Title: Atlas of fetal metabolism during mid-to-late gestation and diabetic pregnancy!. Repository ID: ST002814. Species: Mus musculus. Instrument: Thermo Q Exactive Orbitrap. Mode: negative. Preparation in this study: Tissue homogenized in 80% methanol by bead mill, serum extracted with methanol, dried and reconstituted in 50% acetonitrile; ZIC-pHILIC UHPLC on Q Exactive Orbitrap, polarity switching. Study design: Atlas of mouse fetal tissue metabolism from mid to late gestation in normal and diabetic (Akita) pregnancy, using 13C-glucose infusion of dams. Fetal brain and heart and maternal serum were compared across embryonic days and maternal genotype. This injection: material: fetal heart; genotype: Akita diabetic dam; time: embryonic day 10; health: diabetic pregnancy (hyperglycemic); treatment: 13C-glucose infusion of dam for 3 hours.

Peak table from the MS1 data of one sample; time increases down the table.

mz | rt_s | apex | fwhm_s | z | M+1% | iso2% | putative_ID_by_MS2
697.2910 | 86 | 2.0e7 | 19 | 1 | 35 | 9 |
681.2961 | 86 | 1.7e6 | 14 | 1 | 29 | - |
885.5492 | 86 | 1.6e6 | 17 | 1 | 54 | - |
409.3112 | 86 | 1.3e6 | 19 | - | - | - |
883.5338 | 86 | 1.0e6 | 19 | 1 | 51 | - |
77.4780 | 86 | 8.8e5 | 17 | - | - | - |
564.3437 | 86 | 7.2e5 | 22 | - | - | - |
565.3478 | 86 | 5.8e5 | 19 | - | - | - |
484.9985 | 86 | 5.6e5 | 14 | - | - | - |
844.5680 | 86 | 5.5e5 | 31 | 1 | 49 | - |
834.5286 | 86 | 4.3e5 | 22 | - | - | - |
311.1428 | 86 | 4.1e5 | 11 | - | - | - |
485.2821 | 89 | 1.7e8 | 22 | 1 | 31 | 5 |
653.3012 | 89 | 3.1e6 | 25 | 1 | 39 | - |
337.3114 | 89 | 1.7e6 | 22 | 1 | 26 | - |
313.0786 | 89 | 1.3e6 | 22 | - | - | - |
297.2801 | 89 | 1.0e6 | 27 | - | - | - |
842.5547 | 89 | 1.0e6 | 30 | 1 | 45 | - |
510.2853 | 89 | 9.1e5 | 19 | 1 | 36 | - |
283.2946 | 89 | 8.7e5 | 16 | - | - | - |
283.2850 | 89 | 7.4e5 | 22 | - | - | - |
283.3275 | 89 | 6.4e5 | 27 | - | - | - |
818.5545 | 89 | 6.1e5 | 39 | - | - | - |
421.2725 | 89 | 6.1e5 | 28 | - | - | - |
470.2565 | 89 | 6.1e5 | 22 | - | - | - |
473.2823 | 89 | 6.0e5 | 11 | - | - | - |
678.2963 | 89 | 5.6e5 | 22 | - | - | - |
325.3114 | 89 | 5.1e5 | 16 | - | - | - |
868.5701 | 89 | 4.8e5 | 16 | - | - | - |
866.5547 | 89 | 4.8e5 | 25 | - | - | - |
121.3214 | 89 | 3.9e5 | 22 | - | - | - |
353.3062 | 89 | 3.7e5 | 27 | - | - | - |
283.2642 | 92 | 3.5e8 | 25 | 1 | 20 | 2 |
547.2826 | 92 | 4.0e7 | 19 | 1 | 33 | 6 |
325.1841 | 92 | 2.5e7 | 22 | 1 | 21 | 5 |
311.1686 | 92 | 2.1e7 | 22 | 1 | 18 | 4 |
339.1996 | 92 | 1.5e7 | 22 | 1 | 21 | 5 |
297.1531 | 92 | 6.8e6 | 16 | 1 | 18 | 5 |
265.1479 | 92 | 5.1e6 | 16 | 1 | 9 | - |
483.2751 | 92 | 4.2e6 | 22 | 1 | 34 | - |
357.3009 | 92 | 3.5e6 | 30 | 1 | 27 | - |
255.3398 | 92 | 3.0e6 | 14 | - | - | - |
335.1864 | 92 | 2.7e6 | 25 | 1 | 28 | 11 |
293.1793 | 92 | 2.5e6 | 22 | 1 | 16 | - |
255.2880 | 92 | 2.1e6 | 19 | - | - | - |
431.3376 | 92 | 1.9e6 | 27 | 1 | 25 | - |
336.3270 | 92 | 1.8e6 | 27 | 1 | 25 | - |
275.1688 | 92 | 1.5e6 | 19 | - | - | - |
613.5410 | 92 | 1.5e6 | 19 | 1 | 59 | - |
326.2701 | 92 | 1.4e6 | 27 | 1 | 27 | - |
255.2107 | 92 | 1.2e6 | 27 | - | - | - |
353.1999 | 92 | 8.7e5 | 25 | - | - | - |
70.8161 | 92 | 7.9e5 | 25 | - | - | - |
227.2936 | 92 | 5.6e5 | 22 | - | - | - |
637.3058 | 92 | 5.2e5 | 25 | - | - | - |
295.2642 | 92 | 5.1e5 | 25 | - | - | - |
792.5396 | 92 | 4.9e5 | 33 | - | - | - |
485.3936 | 92 | 4.5e5 | 28 | - | - | - |
469.2502 | 92 | 4.4e5 | 14 | - | - | - |
335.1528 | 92 | 4.1e5 | 22 | - | - | - |
421.2259 | 92 | 4.1e5 | 27 | - | - | - |
270.2078 | 92 | 3.9e5 | 25 | - | - | - |
183.0103 | 92 | 3.8e5 | 22 | - | - | - |
255.2328 | 94 | 1.0e9 | 22 | 1 | 17 | 1 |
281.2487 | 94 | 3.1e7 | 25 | 1 | 18 | 7 |
447.1341 | 94 | 2.2e7 | 22 | 1 | 22 | - |
297.2434 | 94 | 1.5e7 | 22 | 1 | 20 | 5 |
269.2122 | 94 | 1.2e7 | 16 | 1 | 18 | - |
269.2487 | 94 | 8.2e6 | 22 | 1 | 17 | - |
253.2174 | 94 | 6.4e6 | 19 | 1 | 22 | 32 |
449.1505 | 94 | 5.2e6 | 19 | 1 | 18 | - |
279.2331 | 94 | 3.1e6 | 19 | - | - | - |
401.3269 | 94 | 2.4e6 | 27 | 1 | 26 | - |
239.0595 | 94 | 2.3e6 | 25 | - | - | - |
585.5094 | 94 | 1.9e6 | 14 | 1 | 34 | - |
267.2328 | 94 | 1.7e6 | 22 | - | - | - |
373.2957 | 94 | 1.7e6 | 25 | 1 | 26 | - |
511.4726 | 94 | 1.7e6 | 16 | 1 | 35 | - |
227.1896 | 94 | 1.7e6 | 14 | - | - | - |
283.1382 | 94 | 1.7e6 | 25 | - | - | - |
295.2274 | 94 | 1.5e6 | 16 | - | - | - |
309.1744 | 94 | 1.4e6 | 22 | - | - | - |
303.1995 | 94 | 1.3e6 | 19 | - | - | - |
400.3063 | 94 | 1.2e6 | 27 | 1 | 30 | - |
227.1107 | 94 | 1.2e6 | 14 | - | - | - |
283.2285 | 94 | 1.2e6 | 22 | - | - | - |
539.5042 | 94 | 1.1e6 | 16 | 1 | 34 | - |
225.1856 | 94 | 1.0e6 | 19 | - | - | - |
536.5043 | 94 | 9.8e5 | 16 | - | - | - |
227.1924 | 94 | 9.8e5 | 19 | - | - | - |
373.2597 | 94 | 9.3e5 | 27 | - | - | - |
401.2906 | 94 | 9.2e5 | 30 | 1 | 42 | - |
337.2055 | 94 | 7.9e5 | 22 | - | - | - |
251.2014 | 94 | 7.7e5 | 11 | - | - | - |
327.2328 | 94 | 7.0e5 | 22 | - | - | - |
301.2386 | 94 | 6.7e5 | 19 | - | - | - |
227.1779 | 94 | 6.4e5 | 14 | - | - | - |
309.2796 | 94 | 6.2e5 | 27 | - | - | - |
527.2641 | 94 | 6.1e5 | 25 | - | - | - |
283.1992 | 94 | 5.8e5 | 27 | - | - | - |
483.4413 | 94 | 5.7e5 | 14 | - | - | - |
280.2175 | 94 | 5.6e5 | 39 | - | - | - |
227.1544 | 94 | 5.5e5 | 11 | - | - | - |
311.2589 | 94 | 5.4e5 | 19 | - | - | - |
325.2745 | 94 | 5.3e5 | 22 | - | - | - |
279.1631 | 94 | 5.3e5 | 16 | - | - | - |
323.1686 | 94 | 5.1e5 | 22 | - | - | - |
528.2700 | 94 | 5.0e5 | 19 | - | - | - |
257.2124 | 94 | 5.0e5 | 19 | - | - | - |
309.1535 | 94 | 4.8e5 | 22 | - | - | - |
283.2900 | 94 | 4.6e5 | 25 | - | - | - |
280.2000 | 94 | 4.6e5 | 27 | - | - | - |
583.3595 | 94 | 4.3e5 | 22 | - | - | - |
557.4781 | 94 | 4.1e5 | 14 | - | - | - |
325.1471 | 94 | 4.0e5 | 19 | - | - | - |
327.1635 | 94 | 3.8e5 | 14 | - | - | - |
397.2260 | 94 | 3.8e5 | 25 | - | - | - |
341.2702 | 94 | 3.6e5 | 27 | - | - | - |
227.2014 | 97 | 2.4e8 | 19 | 1 | 14 | 1 |
280.2646 | 97 | 2.1e8 | 27 | 1 | 19 | 2 |
278.2490 | 97 | 5.2e7 | 25 | 1 | 20 | 3 |
199.1697 | 97 | 1.5e7 | 16 | 1 | 12 | - |
241.2171 | 97 | 8.8e6 | 22 | 1 | 20 | - |
385.1785 | 97 | 5.5e6 | 22 | 1 | 23 | 6 |
299.2592 | 97 | 4.5e6 | 19 | 1 | 22 | - |
271.2279 | 97 | 4.2e6 | 19 | 1 | 17 | - |
248.0800 | 97 | 4.0e6 | 19 | 2 | 31 | - |
255.2509 | 97 | 4.0e6 | 25 | - | - | - |
298.2386 | 97 | 3.7e6 | 19 | 1 | 20 | - |
255.2440 | 97 | 3.6e6 | 22 | 1 | 22 | - |
213.1854 | 97 | 3.4e6 | 19 | 1 | 15 | - |
342.2648 | 97 | 2.4e6 | 27 | 1 | 22 | - |
356.2806 | 97 | 2.4e6 | 25 | 1 | 23 | - |
311.2225 | 97 | 2.2e6 | 19 | 1 | 18 | - |
355.1678 | 97 | 2.0e6 | 22 | 1 | 27 | - |
296.2592 | 97 | 2.0e6 | 25 | 1 | 21 | - |
384.3120 | 97 | 1.6e6 | 27 | 1 | 24 | - |
283.1916 | 97 | 1.5e6 | 19 | - | - | - |
371.2799 | 97 | 1.5e6 | 25 | - | - | - |
324.2539 | 97 | 1.5e6 | 25 | 1 | 36 | - |
372.2749 | 97 | 1.4e6 | 25 | - | - | - |
239.2013 | 97 | 1.3e6 | 16 | - | - | - |
255.1807 | 97 | 1.3e6 | 27 | - | - | - |
197.1540 | 97 | 1.3e6 | 14 | - | - | - |
412.1895 | 97 | 1.2e6 | 19 | - | - | - |
308.2955 | 97 | 9.3e5 | 33 | - | - | - |
294.2432 | 97 | 9.0e5 | 19 | - | - | - |
267.1961 | 97 | 7.8e5 | 14 | - | - | - |
276.2335 | 97 | 6.7e5 | 14 | - | - | - |
211.1697 | 97 | 6.0e5 | 19 | - | - | - |
168.9884 | 97 | 5.4e5 | 11 | - | - | - |
381.2313 | 97 | 5.3e5 | 27 | - | - | - |
223.0279 | 97 | 5.2e5 | 22 | - | - | - |
70.0662 | 97 | 5.2e5 | 25 | - | - | - |
249.1501 | 97 | 5.2e5 | 19 | - | - | - |
85.0282 | 97 | 4.7e5 | 25 | - | - | - |
819.5572 | 97 | 4.6e5 | 22 | - | - | - |
281.2130 | 97 | 4.4e5 | 14 | - | - | - |
820.5682 | 97 | 4.1e5 | 36 | - | - | - |
371.1135 | 97 | 4.0e5 | 22 | - | - | - |
285.2429 | 97 | 4.0e5 | 25 | - | - | - |
240.0585 | 97 | 3.8e5 | 16 | - | - | - |
171.1382 | 100 | 2.8e7 | 17 | 1 | 10 | - |
254.2490 | 100 | 1.2e7 | 25 | 1 | 11 | 7 |
265.1081 | 100 | 5.6e6 | 22 | 1 | 14 | - |
385.1656 | 100 | 5.0e6 | 19 | 1 | 24 | - |
329.2696 | 100 | 4.8e6 | 27 | 1 | 24 | - |
185.1539 | 100 | 4.0e6 | 14 | 1 | 13 | - |
255.2761 | 100 | 3.9e6 | 25 | 1 | 18 | - |
205.1592 | 100 | 3.9e6 | 25 | 1 | 14 | - |
292.2281 | 100 | 3.5e6 | 25 | 1 | 16 | - |
211.1334 | 100 | 2.5e6 | 17 | 1 | 14 | - |
269.1398 | 100 | 2.3e6 | 17 | - | - | - |
226.2174 | 100 | 1.6e6 | 22 | - | - | - |
255.1983 | 100 | 1.3e6 | 25 | - | - | - |
283.3143 | 100 | 1.2e6 | 27 | - | - | - |
282.2803 | 100 | 1.2e6 | 27 | - | - | - |
241.1807 | 100 | 1.2e6 | 16 | - | - | - |
145.0496 | 100 | 1.2e6 | 19 | - | - | - |
241.0718 | 100 | 1.1e6 | 14 | - | - | - |
313.2383 | 100 | 1.0e6 | 19 | - | - | - |
285.2066 | 100 | 9.6e5 | 25 | - | - | - |
412.1765 | 100 | 8.9e5 | 22 | - | - | - |
280.1391 | 100 | 8.9e5 | 25 | - | - | - |
403.3065 | 100 | 8.5e5 | 25 | - | - | - |
183.1383 | 100 | 8.0e5 | 17 | - | - | - |
303.2331 | 100 | 7.7e5 | 25 | - | - | - |
321.2104 | 100 | 6.7e5 | 25 | - | - | - |
243.1968 | 100 | 6.6e5 | 11 | - | - | - |
239.1290 | 100 | 6.4e5 | 22 | - | - | - |
315.2543 | 100 | 6.0e5 | 16 | - | - | - |
227.2198 | 100 | 5.1e5 | 16 | - | - | - |
229.1806 | 100 | 4.7e5 | 17 | - | - | - |
227.2245 | 100 | 4.3e5 | 16 | - | - | - |
395.2443 | 100 | 4.1e5 | 27 | - | - | - |
322.2388 | 100 | 3.9e5 | 19 | - | - | - |
414.2128 | 100 | 3.8e5 | 22 | - | - | - |
299.0260 | 100 | 3.7e5 | 27 | - | - | - |
227.2476 | 100 | 3.7e5 | 16 | - | - | - |
428.1713 | 100 | 3.6e5 | 19 | - | - | - |
417.1554 | 103 | 2.7e7 | 19 | 1 | 23 | 4 |
401.1603 | 103 | 4.8e6 | 22 | 1 | 26 | - |
255.1866 | 103 | 2.8e6 | 33 | 1 | 18 | - |
253.1447 | 103 | 2.2e6 | 14 | - | - | - |
314.2700 | 103 | 1.7e6 | 19 | 1 | 23 | - |
169.1224 | 103 | 1.6e6 | 14 | - | - | - |
310.2391 | 103 | 1.5e6 | 25 | 1 | 29 | - |
213.1491 | 103 | 1.4e6 | 19 | - | - | - |
312.2547 | 103 | 1.3e6 | 22 | - | - | - |
286.2746 | 103 | 1.0e6 | 30 | - | - | - |
280.3144 | 103 | 9.7e5 | 22 | - | - | - |
280.2364 | 103 | 8.9e5 | 25 | - | - | - |
227.1650 | 103 | 7.9e5 | 27 | - | - | - |
500.2780 | 103 | 6.9e5 | 22 | - | - | - |
149.0232 | 103 | 6.8e5 | 19 | - | - | - |
241.1446 | 103 | 6.7e5 | 27 | - | - | - |
198.1857 | 103 | 6.3e5 | 19 | - | - | - |
340.2492 | 103 | 6.3e5 | 22 | - | - | - |
429.1553 | 103 | 6.3e5 | 22 | - | - | - |
460.1610 | 103 | 5.6e5 | 19 | - | - | - |
166.0395 | 103 | 5.1e5 | 14 | - | - | - |
584.3572 | 103 | 5.1e5 | 25 | - | - | - |
225.1495 | 103 | 4.1e5 | 17 | - | - | - |
157.1224 | 105 | 2.9e7 | 17 | 1 | 10 | - |
155.1067 | 105 | 4.7e6 | 14 | 1 | 10 | - |
165.0399 | 105 | 4.3e6 | 17 | - | - | - |
255.3437 | 105 | 1.7e6 | 30 | - | - | - |
255.1928 | 105 | 1.6e6 | 39 | 1 | 17 | - |
199.1334 | 105 | 1.1e6 | 19 | - | - | - |
143.0609 | 105 | 8.2e5 | 14 | - | - | - |
215.1648 | 105 | 5.6e5 | 17 | - | - | - |
580.3256 | 105 | 5.3e5 | 19 | - | - | - |
280.3917 | 105 | 5.2e5 | 17 | - | - | - |
151.0389 | 105 | 5.1e5 | 22 | - | - | - |
498.2895 | 105 | 4.6e5 | 14 | - | - | - |
287.2226 | 105 | 3.9e5 | 14 | - | - | - |
393.2779 | 105 | 3.8e5 | 22 | - | - | - |
143.1067 | 108 | 1.5e8 | 14 | 1 | 8 | - |
556.3251 | 108 | 1.3e6 | 22 | 1 | 26 | - |
328.2491 | 108 | 1.2e6 | 17 | - | - | - |
433.1504 | 108 | 1.1e6 | 19 | 1 | 23 | - |
155.0703 | 108 | 9.2e5 | 17 | - | - | - |
99.0439 | 108 | 8.0e5 | 22 | - | - | - |
227.1284 | 108 | 7.8e5 | 19 | - | - | - |
159.1381 | 108 | 6.1e5 | 11 | - | - | - |
162.0187 | 108 | 4.2e5 | 17 | - | - | - |
163.0755 | 111 | 2.5e7 | 11 | 1 | 9 | - |
148.9515 | 111 | 1.0e7 | 14 | - | - | - |
233.0764 | 111 | 4.8e6 | 11 | 2 | 19 | - |
141.0910 | 111 | 3.7e6 | 17 | 1 | 10 | 27 |
239.1762 | 111 | 2.2e6 | 14 | - | - | - |
185.1176 | 111 | 1.9e6 | 17 | - | - | - |
467.1602 | 111 | 1.6e6 | 11 | - | - | - |
159.1017 | 111 | 1.4e6 | 17 | - | - | - |
242.1758 | 111 | 1.2e6 | 8 | - | - | - |
170.1177 | 111 | 7.3e5 | 17 | - | - | - |
280.2115 | 111 | 6.7e5 | 30 | - | - | - |
201.1489 | 111 | 5.6e5 | 22 | - | - | - |
299.2697 | 111 | 5.5e5 | 17 | - | - | - |
202.0538 | 111 | 4.1e5 | 11 | - | - | - |
121.0284 | 114 | 7.5e6 | 14 | 1 | 7 | - |
431.1346 | 114 | 3.7e6 | 14 | 1 | 24 | - |
514.2838 | 114 | 1.5e6 | 14 | 1 | 26 | - |
232.0685 | 114 | 1.4e6 | 11 | - | - | - |
415.1399 | 114 | 1.4e6 | 25 | - | - | - |
253.0719 | 114 | 1.2e6 | 11 | - | - | - |
465.1445 | 114 | 1.2e6 | 14 | - | - | - |
173.1175 | 114 | 8.5e5 | 17 | - | - | - |
227.1764 | 114 | 8.0e5 | 14 | - | - | - |
341.2806 | 114 | 7.8e5 | 17 | - | - | - |
213.1127 | 114 | 6.6e5 | 17 | - | - | - |
168.1021 | 114 | 6.1e5 | 11 | - | - | - |
129.0910 | 116 | 1.7e7 | 11 | 1 | 6 | - |
190.1442 | 116 | 4.7e6 | 8 | - | - | - |
171.1018 | 116 | 2.3e6 | 14 | - | - | - |
300.1815 | 116 | 1.5e6 | 14 | - | - | - |
127.0754 | 116 | 1.5e6 | 11 | - | - | - |
164.9772 | 116 | 1.0e6 | 11 | - | - | - |
187.1332 | 116 | 8.9e5 | 25 | - | - | - |
185.0271 | 116 | 8.9e5 | 11 | - | - | - |
165.0184 | 116 | 8.2e5 | 14 | - | - | - |
311.0770 | 116 | 8.0e5 | 14 | - | - | - |
145.0859 | 116 | 7.4e5 | 8 | - | - | - |
187.0968 | 116 | 6.5e5 | 41 | - | - | - |
145.1223 | 116 | 6.4e5 | 11 | - | - | - |
169.0862 | 116 | 5.2e5 | 25 | - | - | - |
154.0862 | 116 | 4.8e5 | 11 | - | - | - |
201.1127 | 116 | 4.4e5 | 17 | - | - | - |
445.1140 | 116 | 4.4e5 | 11 | - | - | - |
239.0921 | 116 | 4.0e5 | 8 | - | - | - |
115.0754 | 119 | 2.8e7 | 14 | 1 | 5 | - |
199.1446 | 119 | 1.3e7 | 11 | 1 | 9 | - |
129.0546 | 119 | 6.4e6 | 11 | 1 | 5 | - |
157.0860 | 119 | 2.6e6 | 11 | - | - | - |
299.1136 | 119 | 2.2e6 | 18 | - | - | - |
275.0690 | 119 | 1.4e6 | 9 | - | - | - |
283.1189 | 119 | 1.2e6 | 14 | - | - | - |
254.1163 | 119 | 1.1e6 | 11 | - | - | - |
243.1601 | 119 | 9.5e5 | 11 | - | - | - |
113.0596 | 119 | 8.4e5 | 14 | - | - | - |
202.1079 | 119 | 8.3e5 | 9 | - | - | - |
181.1340 | 119 | 7.8e5 | 9 | - | - | - |
207.0115 | 119 | 7.0e5 | 12 | - | - | - |
257.1758 | 119 | 6.8e5 | 11 | - | - | - |
218.0487 | 119 | 5.9e5 | 9 | - | - | - |
185.0812 | 119 | 5.8e5 | 25 | - | - | - |
271.1918 | 119 | 5.5e5 | 22 | - | - | - |
203.0919 | 119 | 3.9e5 | 18 | - | - | - |
135.0441 | 122 | 3.2e7 | 27 | 1 | 8 | - |
103.0389 | 125 | 9.5e5 | 21 | - | - | - |
137.0234 | 128 | 4.5e5 | 25 | - | - | - |
131.0704 | 128 | 4.2e5 | 49 | - | - | - |
171.0112 | 128 | 3.8e5 | 34 | - | - | - |
148.9999 | 131 | 4.7e6 | 22 | - | - | - |
91.0208 | 131 | 8.1e5 | 18 | - | - | - |
172.9905 | 131 | 7.1e5 | 18 | - | - | - |
179.0107 | 131 | 6.5e5 | 22 | - | - | - |
103.0753 | 131 | 4.8e5 | 25 | - | - | - |
101.0596 | 134 | 3.2e6 | 37 | 1 | 5 | - |
115.0388 | 134 | 5.8e5 | 34 | - | - | - |
121.0411 | 140 | 3.1e6 | 12 | - | - | - |
118.0398 | 140 | 3.8e5 | 25 | - | - | - |
120.9936 | 143 | 5.1e6 | 19 | 1 | 7 | - |
121.0153 | 143 | 3.0e6 | 12 | - | - | - |
121.0173 | 143 | 9.6e5 | 34 | - | - | - |
122.0458 | 143 | 7.2e5 | 40 | - | - | - |
121.0283 | 146 | 8.7e8 | 25 | 1 | 8 | - |
77.0382 | 146 | 2.3e6 | 28 | 1 | 6 | - |
93.0333 | 146 | 4.1e5 | 13 | - | - | - |
121.0133 | 150 | 8.0e6 | 31 | 1 | 7 | - |
121.0328 | 150 | 6.4e6 | 40 | 1 | 8 | 53 |
121.0341 | 150 | 2.3e6 | 34 | 1 | 9 | 82 |
121.0480 | 150 | 1.6e6 | 16 | 1 | 13 | - |
121.0210 | 150 | 1.5e6 | 37 | 1 | 12 | - |
154.9975 | 153 | 7.7e5 | 19 | - | - | - |
99.0439 | 153 | 7.6e5 | 44 | - | - | - |
173.0347 | 153 | 4.3e5 | 47 | - | - | - |
121.0646 | 156 | 4.3e6 | 13 | 1 | 10 | - |
117.0545 | 156 | 1.3e6 | 47 | - | - | - |
121.0246 | 159 | 5.1e6 | 37 | - | - | - |
87.0438 | 159 | 2.6e6 | 12 | - | - | - |
120.9921 | 162 | 3.2e6 | 15 | - | - | - |
121.0375 | 162 | 2.3e6 | 40 | - | - | - |
186.1128 | 162 | 5.5e5 | 62 | - | - | - |
194.0121 | 162 | 4.5e5 | 38 | - | - | - |
93.0334 | 162 | 3.6e5 | 25 | - | - | - |
121.0436 | 168 | 5.5e6 | 44 | - | - | - |
121.0148 | 168 | 5.3e6 | 15 | 1 | 9 | - |
166.0534 | 171 | 4.0e6 | 53 | 1 | 5 | 4 |
120.9934 | 171 | 2.8e6 | 19 | - | - | - |
137.0345 | 171 | 5.3e5 | 41 | - | - | - |
121.0471 | 174 | 1.6e6 | 22 | - | - | - |
85.0283 | 181 | 7.1e5 | 45 | - | - | - |
136.9981 | 187 | 7.6e5 | 23 | - | - | - |
133.9907 | 187 | 4.4e5 | 32 | - | - | - |
217.0033 | 187 | 4.2e5 | 48 | - | - | - |
121.0414 | 190 | 1.0e6 | 16 | - | - | - |
103.0389 | 194 | 2.6e6 | 45 | - | - | - |
111.0188 | 197 | 1.0e6 | 35 | 1 | 10 | 2 |
87.0076 | 213 | 8.6e5 | 35 | 1 | 10 | - |
218.1030 | 216 | 5.4e6 | 55 | 1 | 9 | 1 |
134.0461 | 219 | 1.8e6 | 42 | 1 | 7 | - |
73.0283 | 219 | 8.0e5 | 39 | 1 | 4 | - |
110.9746 | 226 | 6.0e5 | 26 | - | - | - |
130.0499 | 226 | 5.8e5 | 45 | 1 | 7 | - |
166.0171 | 235 | 2.6e6 | 41 | 1 | 6 | 9 |
185.0127 | 239 | 4.9e5 | 54 | - | - | - |
103.0389 | 242 | 7.9e6 | 38 | 1 | 4 | 1 |
89.0232 | 242 | 4.1e6 | 9 | - | - | - |
181.0499 | 242 | 1.2e6 | 35 | 1 | 9 | - |
92.0331 | 242 | 1.1e6 | 13 | - | - | - |
164.0708 | 245 | 4.6e6 | 31 | 1 | 7 | 1 |
196.0278 | 245 | 6.3e5 | 38 | 1 | 8 | 5 |
90.0265 | 248 | 4.1e6 | 10 | - | - | - |
178.0171 | 248 | 1.1e6 | 38 | 1 | 9 | - |
89.0315 | 251 | 6.4e5 | 12 | 1 | 5 | - |
371.0341 | 251 | 4.2e5 | 51 | - | - | - | C17H11N2O6S-
89.0231 | 254 | 8.2e7 | 9 | 1 | 0 | 9 |
135.0652 | 254 | 3.5e6 | 31 | 1 | 5 | 1 |
90.0265 | 257 | 1.0e7 | 34 | 1 | 0 | 2 |
89.0324 | 257 | 8.1e5 | 19 | - | - | - |
89.0232 | 260 | 8.9e7 | 12 | 1 | 0 | 8 |
92.0332 | 260 | 2.6e7 | 12 | 1 | 0 | 1 |
187.0412 | 260 | 1.7e6 | 38 | 1 | 19 | 16 |
190.0512 | 260 | 8.7e5 | 38 | 1 | 13 | 6 |
160.0606 | 260 | 7.5e5 | 44 | - | - | - |
89.0009 | 264 | 7.2e5 | 28 | 1 | 11 | 8 |
186.0447 | 264 | 4.1e5 | 38 | 1 | 21 | 78 |
360.0714 | 267 | 1.9e6 | 38 | 1 | 14 | 5 |
89.0141 | 267 | 6.8e5 | 13 | - | - | - |
89.0262 | 267 | 5.6e5 | 28 | 1 | 14 | 87 |
89.0461 | 267 | 4.9e5 | 16 | 1 | 11 | 8 |
89.0232 | 270 | 7.1e7 | 13 | 1 | 0 | 1 |
92.0332 | 270 | 2.3e7 | 19 | 1 | 0 | - |
130.0862 | 273 | 7.7e6 | 38 | 1 | 6 | - |
94.9794 | 273 | 2.7e6 | 162 | - | - | - |
89.0145 | 273 | 6.5e5 | 13 | - | - | - |
89.0334 | 273 | 5.7e5 | 38 | 1 | 13 | 4 |
89.0232 | 276 | 6.4e7 | 16 | - | - | - |
152.0013 | 276 | 2.2e6 | 16 | 1 | 4 | 4 |
